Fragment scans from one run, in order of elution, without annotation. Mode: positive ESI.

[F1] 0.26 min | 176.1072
MZ | Abundance
70.0715 | 100
71.0766 | 5
84.0506 | 5
86.0662 | 8
87.0499 | 6
98.0651 | 17
113.0762 | 57
114.0606 | 8
116.0753 | 11
130.1022 | 6
133.0409 | 5
158.0956 | 5
159.0818 | 18

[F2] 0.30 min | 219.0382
MZ | Abundance
84.0868 | 20
84.9657 | 36
101.0141 | 80
113.0141 | 21
119.0242 | 82
121.0223 | 16
126.9787 | 25
129.0082 | 73
130.0114 | 13
131.0070 | 24
131.0230 | 44
137.0342 | 21
143.0235 | 28
144.9893 | 22
147.0185 | 100
149.0172 | 17
154.9714 | 14
155.0224 | 15
156.1072 | 14
159.0192 | 17
161.0333 | 32
162.9980 | 63
164.9976 | 26
173.0343 | 18
189.0403 | 23
190.9936 | 29
200.1322 | 11
200.9757 | 11

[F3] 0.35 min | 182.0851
MZ | Abundance
91.0599 | 100
92.0632 | 6
95.0545 | 51
98.9810 | 4
103.0593 | 6
104.1115 | 4
105.0501 | 13
107.0547 | 25
113.0143 | 11
118.0685 | 10
119.0540 | 60
120.0580 | 7
123.0102 | 6
123.0485 | 55
131.0235 | 31
135.0020 | 4
136.0809 | 75
137.0841 | 6
147.0463 | 8
149.0340 | 29
153.0161 | 6
162.9977 | 9
171.0281 | 4

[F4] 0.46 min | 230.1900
MZ | Abundance
70.0713 | 5
84.0854 | 9
86.1025 | 5
98.9973 | 11
100.0807 | 100
105.0079 | 7
112.0546 | 10
114.0956 | 9
116.0750 | 5
117.0084 | 9
123.0161 | 6
131.0258 | 9
142.0899 | 13
149.0338 | 5
159.0191 | 15
168.1083 | 5
177.0283 | 9
184.1381 | 14
187.0122 | 20
188.0164 | 6
189.0109 | 5
196.0636 | 8
205.0229 | 28
206.0257 | 7
213.1643 | 8
214.1473 | 5
228.1464 | 7
230.1898 | 9

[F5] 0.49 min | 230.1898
MZ | Abundance
84.0859 | 13
86.9981 | 5
98.9962 | 6
100.0807 | 100
105.0078 | 11
113.0142 | 7
114.0962 | 13
117.0065 | 8
123.0168 | 5
125.0769 | 4
131.0230 | 6
140.0739 | 4
142.0895 | 8
149.0307 | 5
154.9939 | 4
159.0168 | 8
171.1524 | 5
177.0283 | 9
184.1356 | 13
187.0108 | 13
205.0209 | 14
207.0215 | 5
212.1302 | 6
213.1632 | 6
228.1447 | 5
230.1881 | 15

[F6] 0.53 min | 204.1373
MZ | Abundance
70.0711 | 7
71.0663 | 7
84.0864 | 29
84.9654 | 6
101.0155 | 6
102.9765 | 8
103.0307 | 7
120.9853 | 26
121.9870 | 6
134.0863 | 6
136.9793 | 15
138.9687 | 9
138.9955 | 48
139.9960 | 7
146.9770 | 7
146.9969 | 8
154.9906 | 16
156.9793 | 11
157.0046 | 31
158.1337 | 38
164.9742 | 34
173.0012 | 27
174.9892 | 22
177.0293 | 6
182.9837 | 100
195.0410 | 10
200.9942 | 36
204.1413 | 26

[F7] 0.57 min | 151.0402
MZ | Abundance
66.0265 | 4
68.9892 | 14
82.0191 | 15
86.9984 | 100
87.9986 | 9
88.9951 | 8
89.0443 | 6
94.0687 | 4
95.0638 | 4
96.9930 | 15
100.0300 | 13
105.0079 | 58
106.0088 | 6
107.0047 | 5
110.0142 | 17
110.0389 | 11
118.0392 | 5
123.0185 | 29
128.0233 | 35
129.0278 | 5
135.0333 | 6
146.0369 | 12

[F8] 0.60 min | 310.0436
MZ | Abundance
84.0858 | 9
130.0919 | 5
136.0809 | 5
162.0574 | 10
196.0497 | 4
201.9845 | 13
219.9956 | 62
220.9985 | 5
237.9574 | 4
238.0055 | 100
239.0091 | 7
250.0190 | 5
256.0161 | 38
257.0196 | 5
264.0421 | 4
265.1543 | 4

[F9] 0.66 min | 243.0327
MZ | Abundance
84.0860 | 5
116.0532 | 5
134.0637 | 25
144.0496 | 7
162.0596 | 100
163.0635 | 8
172.0092 | 4
185.0466 | 4
190.0210 | 13
208.0331 | 26
218.0171 | 5
219.9948 | 6
226.0417 | 12
236.0257 | 7
238.0058 | 7
241.1560 | 5

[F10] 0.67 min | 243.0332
MZ | Abundance
84.0856 | 6
116.0527 | 8
134.0651 | 24
144.0495 | 10
150.0592 | 5
162.0592 | 100
163.0627 | 8
172.0106 | 11
185.0451 | 6
190.0212 | 13
200.0070 | 5
208.0308 | 23
218.0160 | 7
226.0405 | 12
236.0280 | 7
238.0045 | 4

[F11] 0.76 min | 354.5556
MZ | Abundance
86.1012 | 13
110.0746 | 7
131.0060 | 5
132.1048 | 14
134.0621 | 8
162.0589 | 100
163.0617 | 8
185.0455 | 8
190.0307 | 4
191.0265 | 6
194.0531 | 4
199.0430 | 40
208.0484 | 54
209.0454 | 5
219.9936 | 18
221.0353 | 6
226.0421 | 7
230.0390 | 7
236.0243 | 7
238.0066 | 37
239.0066 | 6
254.0359 | 17
256.0151 | 14
262.0047 | 5
280.0152 | 11

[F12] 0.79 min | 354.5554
MZ | Abundance
86.1020 | 11
110.0762 | 6
120.0848 | 10
121.0343 | 5
128.0743 | 6
132.1075 | 8
134.0636 | 8
162.0592 | 100
163.0620 | 8
166.0880 | 6
172.0104 | 6
178.0515 | 6
185.0477 | 9
188.0784 | 5
194.0500 | 8
199.0437 | 21
201.9842 | 7
208.0472 | 66
219.9956 | 25
220.9991 | 6
221.0322 | 7
226.0464 | 6
236.0365 | 7
238.0058 | 34
254.0355 | 20
256.0161 | 22
262.0057 | 6
280.0158 | 6

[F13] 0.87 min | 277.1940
MZ | Abundance
72.0867 | 7
84.0866 | 8
107.0541 | 17
110.0771 | 7
112.0808 | 5
120.0835 | 6
132.0482 | 4
136.0802 | 5
137.0754 | 4
149.0651 | 6
151.1274 | 4
158.0642 | 6
162.0589 | 6
170.9688 | 5
183.9156 | 4
198.9333 | 5
206.1205 | 17
216.9454 | 28
232.1133 | 6
234.9548 | 100
235.1780 | 14
235.9532 | 6
236.9531 | 13
238.0086 | 4
252.9660 | 22
253.9636 | 7

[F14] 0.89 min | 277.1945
MZ | Abundance
70.0716 | 4
72.0858 | 4
84.0864 | 9
107.0536 | 8
110.0750 | 6
138.0598 | 4
151.1277 | 5
156.0826 | 5
158.0592 | 6
169.9358 | 6
198.9335 | 25
203.9421 | 7
206.1214 | 16
213.9239 | 5
216.9445 | 24
219.1887 | 6
232.1081 | 7
233.1675 | 4
234.9562 | 100
235.1825 | 16
235.9539 | 9
236.9514 | 11
252.9658 | 30
253.9659 | 5

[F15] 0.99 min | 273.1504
MZ | Abundance
84.0503 | 7
84.0853 | 5
84.9634 | 6
110.0754 | 6
162.0593 | 6
198.9326 | 8
200.9577 | 5
216.9451 | 20
234.9552 | 100
252.9647 | 28

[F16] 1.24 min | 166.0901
MZ | Abundance
79.0603 | 6
84.9648 | 76
89.0434 | 8
90.0499 | 4
91.0576 | 5
93.0742 | 9
95.0570 | 6
102.9746 | 5
103.0592 | 83
104.0625 | 7
105.0495 | 11
115.9756 | 5
116.0537 | 17
117.0613 | 38
120.0856 | 100
120.9841 | 7
121.0891 | 9
128.0547 | 18
131.0518 | 6
133.9830 | 16
142.9893 | 14
144.0452 | 7
145.0565 | 20
146.0637 | 7

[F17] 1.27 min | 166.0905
MZ | Abundance
77.0438 | 7
79.0591 | 7
84.9654 | 68
91.0583 | 5
93.0736 | 8
95.0530 | 5
102.9743 | 12
103.0587 | 64
104.0645 | 7
105.0493 | 8
116.0518 | 10
117.0624 | 14
120.0851 | 100
120.9864 | 6
121.0892 | 6
124.9800 | 8
128.0542 | 13
133.9842 | 9
142.9880 | 14
144.0468 | 7
145.0577 | 13
146.0635 | 5

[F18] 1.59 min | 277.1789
MZ | Abundance
82.0689 | 5
91.0590 | 7
100.0810 | 30
116.0745 | 10
118.0914 | 21
119.0523 | 5
136.0800 | 27
169.9379 | 7
198.9342 | 12
216.9443 | 21
234.9554 | 100
235.9540 | 12
236.9540 | 10
252.9643 | 26
253.9637 | 7

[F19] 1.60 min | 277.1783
MZ | Abundance
100.0801 | 20
116.0743 | 6
118.0913 | 21
136.0806 | 20
198.9335 | 15
216.9444 | 20
234.9548 | 100
235.9554 | 14
236.9518 | 8
252.9658 | 23

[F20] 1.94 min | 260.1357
MZ | Abundance
84.0493 | 9
84.0868 | 12
85.0469 | 5
86.1011 | 7
129.1068 | 10
130.0699 | 7
132.0847 | 14
132.1043 | 8
133.9861 | 5
143.1209 | 6
144.0851 | 7
159.0955 | 17
170.0634 | 26
198.1149 | 7
198.9311 | 18
200.9299 | 5
212.9232 | 13
216.9426 | 18
230.9321 | 18
234.9546 | 100
235.9544 | 12
236.9572 | 10
244.9375 | 9
248.9452 | 14
252.9301 | 6
252.9635 | 29
253.9573 | 8
254.9610 | 9

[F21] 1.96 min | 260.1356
MZ | Abundance
84.0478 | 8
84.0897 | 12
86.1021 | 11
117.0609 | 5
129.1093 | 5
130.0527 | 5
130.0704 | 15
130.0921 | 7
132.0845 | 27
142.9900 | 12
144.0853 | 8
158.0863 | 6
159.0966 | 21
170.0639 | 21
187.0920 | 5
194.9104 | 10
198.9329 | 23
212.9246 | 13
216.9443 | 20
230.9320 | 14
234.9542 | 100
235.9549 | 9
236.9526 | 17
244.9412 | 7
248.9452 | 13
252.9642 | 29
253.9621 | 6
254.9605 | 8

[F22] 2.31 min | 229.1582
MZ | Abundance
70.0712 | 22
72.0857 | 13
84.0861 | 7
84.9654 | 5
86.1016 | 54
116.0754 | 100
117.0799 | 5
123.0459 | 10
130.0897 | 6
149.0657 | 11
156.9775 | 5
163.0818 | 7
174.9894 | 10
175.9838 | 5
185.9757 | 5
186.9724 | 7
203.9445 | 5

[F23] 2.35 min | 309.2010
MZ | Abundance
84.0867 | 6
128.1122 | 5
130.0900 | 4
137.1115 | 100
138.1128 | 6
205.1703 | 9
220.1828 | 11
221.0153 | 6
221.1685 | 41
222.1720 | 7
222.2009 | 8
239.0270 | 12
257.0378 | 9
262.1938 | 15
264.2106 | 68
265.2124 | 13
266.1895 | 39
267.1949 | 5
290.1920 | 4
309.2032 | 37

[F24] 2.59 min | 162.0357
MZ | Abundance
89.0442 | 37
106.0702 | 7
107.0540 | 12
116.0540 | 100
117.0589 | 14
119.0244 | 5
128.0290 | 6
133.0567 | 11
134.0643 | 37
144.0492 | 74
145.0551 | 12
146.0652 | 6

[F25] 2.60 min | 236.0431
MZ | Abundance
116.0538 | 12
133.0570 | 7
134.0645 | 16
144.0488 | 19
146.0644 | 7
148.0439 | 8
161.0515 | 7
162.0587 | 100
163.0622 | 10
174.0270 | 5
192.0362 | 8
202.0217 | 7
208.0108 | 6
210.0484 | 14
217.9947 | 5
220.0307 | 14
228.0578 | 10

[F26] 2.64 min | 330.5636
MZ | Abundance
144.0486 | 5
162.0592 | 100
163.0622 | 9
190.0537 | 6
192.0369 | 5
202.0215 | 7
210.0473 | 9
220.0319 | 9
228.0577 | 6
238.0421 | 13
246.0110 | 7
254.0372 | 7
256.0524 | 14
264.0212 | 17
282.0316 | 35
300.0421 | 5

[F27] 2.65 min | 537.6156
MZ | Abundance
162.0592 | 100
163.0625 | 11
190.0536 | 32
208.0641 | 51
209.0674 | 6
236.0426 | 4
246.0103 | 8
264.0211 | 22
282.0315 | 49
283.0355 | 6
300.0418 | 7
453.0627 | 73
454.0662 | 19
471.0728 | 23
472.0764 | 5

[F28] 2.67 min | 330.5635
MZ | Abundance
144.0486 | 5
162.0592 | 100
163.0624 | 8
190.0540 | 4
192.0370 | 4
202.0213 | 7
210.0476 | 8
220.0320 | 9
228.0576 | 5
238.0415 | 13
246.0107 | 7
254.0363 | 7
256.0527 | 13
264.0211 | 17
282.0314 | 35
300.0416 | 5

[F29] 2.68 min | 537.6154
MZ | Abundance
162.0591 | 100
163.0622 | 10
190.0536 | 33
191.0575 | 4
208.0643 | 52
209.0674 | 6
236.0433 | 4
246.0105 | 8
264.0208 | 21
282.0313 | 49
283.0346 | 6
300.0416 | 7
453.0624 | 71
454.0650 | 16
471.0725 | 22
472.0739 | 5

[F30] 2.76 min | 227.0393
MZ | Abundance
116.0550 | 12
133.0795 | 4
134.0646 | 19
144.0487 | 22
145.0513 | 6
156.9785 | 4
162.0592 | 100
163.0605 | 8
174.0246 | 7
174.9885 | 9
184.9742 | 7
190.0221 | 4
192.0356 | 11
200.0051 | 5
202.0219 | 14
208.0323 | 7
210.0464 | 19
218.0180 | 8
220.0317 | 18

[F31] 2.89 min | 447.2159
MZ | Abundance
84.0850 | 5
86.1001 | 8
110.0753 | 7
116.0745 | 5
120.0869 | 4
130.0904 | 7
136.0825 | 9
145.0328 | 34
146.0357 | 4
148.1161 | 6
149.0633 | 5
151.0454 | 5
162.0610 | 5
169.1026 | 5
173.1330 | 4
175.0435 | 9
177.0587 | 100
178.0624 | 13
192.1052 | 4
201.1289 | 5
207.1167 | 4
215.1074 | 9
219.1283 | 4
229.1568 | 7
233.1535 | 5
251.1420 | 25
297.1064 | 5
311.0947 | 10

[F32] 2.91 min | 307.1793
MZ | Abundance
70.0713 | 100
84.0867 | 20
86.1020 | 10
107.0551 | 11
110.0758 | 16
112.0921 | 99
128.0746 | 21
130.0715 | 24
136.0810 | 11
137.0639 | 42
137.1087 | 12
146.0321 | 9
146.0652 | 9
155.0759 | 10
156.0850 | 18
170.1003 | 70
182.1010 | 9
188.0759 | 10
203.0378 | 37
205.1726 | 15
220.1816 | 11
221.0465 | 32
221.1678 | 23
243.1131 | 9
264.2097 | 22
282.0309 | 10
305.1575 | 17
307.1820 | 21

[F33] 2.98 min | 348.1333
MZ | Abundance
86.1012 | 11
107.0529 | 13
132.0492 | 63
141.1082 | 15
146.0648 | 23
155.0837 | 11
166.0920 | 17
170.0656 | 17
187.1095 | 23
192.0978 | 11
201.1299 | 13
221.1077 | 12
237.1002 | 12
244.1107 | 28
248.1448 | 28
254.0816 | 16
261.1005 | 11
266.0094 | 15
282.0029 | 14
284.0192 | 42
300.0126 | 25
302.0274 | 27
328.0110 | 23
329.1166 | 30
330.0224 | 46
330.1218 | 100
331.1288 | 21
348.1324 | 76

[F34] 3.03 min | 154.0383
MZ | Abundance
95.0545 | 4
101.0433 | 4
102.0526 | 8
104.0565 | 10
116.0568 | 5
117.0604 | 9
118.0466 | 6
128.0540 | 74
129.0611 | 100
130.0680 | 33
132.0486 | 47
133.0557 | 9
144.0479 | 14
145.0535 | 10
146.0636 | 49

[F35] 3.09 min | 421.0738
MZ | Abundance
84.0870 | 6
120.0849 | 5
136.0795 | 5
146.0642 | 15
186.0283 | 9
202.0231 | 7
204.0370 | 11
210.1510 | 4
214.0511 | 12
220.0322 | 10
222.0476 | 14
230.0178 | 22
230.0457 | 17
238.0433 | 9
240.0594 | 20
248.0264 | 57
249.0289 | 7
258.1888 | 5
266.0365 | 100
267.0409 | 14
275.2162 | 5
276.1992 | 18
284.0458 | 16
321.2191 | 11
339.2294 | 19
340.2345 | 6
418.2408 | 5
421.0742 | 10

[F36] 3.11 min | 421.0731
MZ | Abundance
70.0727 | 10
86.1026 | 14
136.0788 | 15
146.0639 | 19
174.0576 | 9
202.0220 | 13
204.0376 | 9
214.0523 | 15
215.0614 | 8
222.0462 | 16
230.0153 | 25
230.0444 | 15
238.0421 | 10
240.0562 | 12
247.1076 | 9
248.0262 | 53
258.1855 | 12
266.0375 | 100
267.0398 | 16
275.2179 | 17
276.1981 | 32
277.2014 | 8
284.0457 | 14
321.2248 | 19
339.2312 | 48
340.2338 | 10
418.1333 | 23
421.0694 | 12

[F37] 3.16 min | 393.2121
MZ | Abundance
70.0712 | 1
84.0498 | 1
84.0870 | 2
86.1008 | 2
110.0742 | 1
120.0871 | 1
129.1055 | 1
130.0710 | 1
130.0905 | 2
136.0818 | 1
137.0638 | 1
146.0645 | 1
147.1179 | 1
166.0647 | 1
216.0922 | 11
217.0942 | 1
230.1082 | 2
240.0911 | 5
241.0914 | 2
241.1460 | 2
246.0998 | 1
266.0360 | 1
268.0891 | 1
272.1133 | 1
279.1364 | 2
285.1013 | 1
300.1127 | 7
393.2119 | 100

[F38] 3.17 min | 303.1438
MZ | Abundance
70.0706 | 5
84.0871 | 5
110.0774 | 5
114.0613 | 6
116.0750 | 9
125.0736 | 5
130.0702 | 17
132.0860 | 37
133.0910 | 6
142.0696 | 8
144.0862 | 11
146.0651 | 6
159.0962 | 100
160.0801 | 5
160.1004 | 13
161.1033 | 5
170.0647 | 21
172.0837 | 6
196.1710 | 5
231.1250 | 44
237.1068 | 4
238.0421 | 7
243.0925 | 6
257.1107 | 4
266.0381 | 11
283.1096 | 7
285.1202 | 5
303.1449 | 46

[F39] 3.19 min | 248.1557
MZ | Abundance
84.0865 | 14
91.0595 | 9
103.0593 | 4
104.0669 | 4
107.0539 | 16
112.1170 | 22
113.0757 | 11
119.0540 | 8
120.0631 | 8
129.1433 | 6
131.0538 | 13
155.1226 | 63
156.1252 | 4
163.0436 | 5
178.0820 | 5
179.0902 | 7
182.0767 | 7
197.1004 | 5
207.0844 | 6
210.0707 | 14
211.0755 | 6
225.0947 | 100
226.0977 | 15
229.2067 | 6

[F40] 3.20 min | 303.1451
MZ | Abundance
70.0714 | 6
84.0888 | 6
86.1028 | 8
105.0732 | 4
110.0757 | 8
114.0592 | 4
116.0752 | 9
119.0905 | 4
130.0703 | 14
132.0857 | 32
133.0874 | 4
142.0695 | 8
144.0843 | 10
144.1062 | 8
144.1424 | 8
159.0965 | 100
160.0987 | 15
161.0644 | 4
170.0643 | 14
231.0966 | 7
231.1225 | 34
283.1077 | 6
285.1274 | 4
303.1433 | 21

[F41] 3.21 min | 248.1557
MZ | Abundance
84.0860 | 14
91.0598 | 9
103.0588 | 6
104.0668 | 6
107.0543 | 12
112.1169 | 24
113.0755 | 14
119.0537 | 7
120.0616 | 11
129.1435 | 6
131.0538 | 12
155.1225 | 59
156.1249 | 5
179.0898 | 8
181.0687 | 4
182.0762 | 8
197.1000 | 5
207.0847 | 6
210.0714 | 15
211.0782 | 5
225.0946 | 100
226.0979 | 14
229.2058 | 4

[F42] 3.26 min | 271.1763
MZ | Abundance
84.0861 | 20
105.0750 | 6
107.0542 | 100
108.0577 | 9
112.1170 | 38
113.0758 | 11
119.0538 | 4
121.0701 | 11
129.1433 | 6
132.0627 | 4
133.0688 | 4
134.0758 | 6
135.0481 | 17
148.0557 | 8
150.0719 | 54
151.0774 | 7
155.1225 | 48
163.0801 | 20
165.0952 | 22
191.0741 | 41
197.1307 | 4
206.1210 | 11
229.2065 | 4
241.0419 | 4

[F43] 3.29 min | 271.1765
MZ | Abundance
84.0863 | 19
103.0596 | 5
105.0742 | 5
107.0541 | 100
108.0567 | 8
112.1173 | 29
113.0754 | 9
121.0693 | 10
129.1419 | 5
133.0689 | 7
134.0773 | 7
135.0483 | 15
148.0559 | 8
150.0717 | 39
151.0778 | 9
155.1228 | 45
163.0797 | 21
164.0840 | 4
165.0950 | 20
191.0743 | 33
206.1220 | 12

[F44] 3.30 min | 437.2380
MZ | Abundance
84.0872 | 2
110.0765 | 3
116.0753 | 3
120.0848 | 3
129.1077 | 2
136.0813 | 2
147.0493 | 3
148.0807 | 2
206.1216 | 11
213.1261 | 2
225.1257 | 2
227.1051 | 2
251.1003 | 3
256.1371 | 6
269.1090 | 7
270.1109 | 2
273.1617 | 3
277.1946 | 3
287.1198 | 13
288.1221 | 2
294.2200 | 2
305.1302 | 17
306.1339 | 2
423.2369 | 2
434.2840 | 3
435.2289 | 2
435.3005 | 2
437.2379 | 100

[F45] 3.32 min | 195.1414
MZ | Abundance
77.0452 | 8
79.0602 | 12
81.0749 | 10
83.0543 | 7
91.0587 | 13
92.0634 | 4
93.0753 | 38
95.0556 | 5
105.0513 | 10
105.0735 | 12
107.0547 | 11
107.0899 | 21
109.0826 | 4
117.0739 | 4
128.0534 | 5
129.0568 | 7
133.1056 | 12
135.0482 | 20
135.1207 | 100
136.1251 | 8
146.0627 | 5
147.0664 | 12
156.9778 | 6
174.9868 | 6

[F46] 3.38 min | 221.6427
MZ | Abundance
107.0541 | 100
108.0563 | 4
116.0542 | 4
121.0692 | 5
134.0641 | 5
144.0490 | 10
162.0591 | 47
163.0625 | 5
206.1220 | 19

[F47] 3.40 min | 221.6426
MZ | Abundance
107.0540 | 100
108.0569 | 6
121.0689 | 4
134.0646 | 5
144.0494 | 4
162.0596 | 32
163.0624 | 5
206.1217 | 23

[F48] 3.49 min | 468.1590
MZ | Abundance
72.0866 | 2
86.1025 | 2
107.0539 | 3
112.1182 | 2
120.0869 | 2
137.0639 | 9
149.0634 | 2
205.1361 | 5
206.1209 | 35
220.1368 | 2
223.1489 | 2
235.1481 | 7
236.1316 | 35
237.1361 | 2
250.1479 | 2
253.1603 | 2
276.2106 | 4
277.1929 | 6
294.2199 | 4
306.2239 | 5
307.2054 | 6
324.2297 | 4
352.0747 | 3
393.2105 | 3
455.2559 | 7
465.2360 | 3
466.2371 | 2
468.1594 | 100

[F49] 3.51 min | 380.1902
MZ | Abundance
86.1013 | 23
102.0616 | 5
110.0761 | 100
111.0792 | 5
120.0858 | 12
141.1077 | 19
156.0815 | 18
156.1055 | 23
166.0660 | 7
166.0900 | 7
176.0864 | 9
183.1187 | 7
184.1045 | 8
187.1485 | 28
194.0972 | 7
201.1267 | 69
202.1291 | 6
204.0771 | 5
221.1061 | 26
239.1170 | 10
249.1016 | 14
250.0849 | 9
257.1422 | 7
267.1114 | 20
285.1380 | 6
303.1486 | 43
304.1527 | 8
366.1812 | 7

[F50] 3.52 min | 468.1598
MZ | Abundance
72.0873 | 4
107.0547 | 4
137.0649 | 9
147.0477 | 4
179.0739 | 3
205.1377 | 3
206.1217 | 52
235.1474 | 3
236.1314 | 22
250.1473 | 9
276.2093 | 2
277.1935 | 5
279.1773 | 2
294.0352 | 2
294.2191 | 3
306.2186 | 3
307.2053 | 7
324.2310 | 5
455.2563 | 23
468.1592 | 100

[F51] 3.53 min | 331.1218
MZ | Abundance
105.0744 | 6
121.0698 | 13
123.0488 | 36
137.0641 | 8
142.0901 | 5
149.0641 | 100
150.0685 | 11
152.0752 | 38
161.0658 | 28
165.0596 | 9
170.0847 | 13
176.1101 | 8
198.0739 | 5
225.0947 | 6
247.0885 | 6
249.0934 | 6
259.1173 | 20
273.1408 | 5
275.0800 | 4
277.0914 | 8
283.1319 | 5
295.1012 | 8
301.1340 | 6

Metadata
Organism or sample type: Mus musculus
MS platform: impact
Preparation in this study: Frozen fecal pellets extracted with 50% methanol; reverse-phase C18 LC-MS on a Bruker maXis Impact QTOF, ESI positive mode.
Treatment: Trypanosoma cruzi infection (CL+Luc)
Health: Chagas disease (infected)
Latitude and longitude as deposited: 32.84 N, 117.26 W
Extract: 50% methanol
Infection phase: post
Time: day 7 post-infection
Method: LC-MS C18 positive ESI, maXis Impact
Material: feces
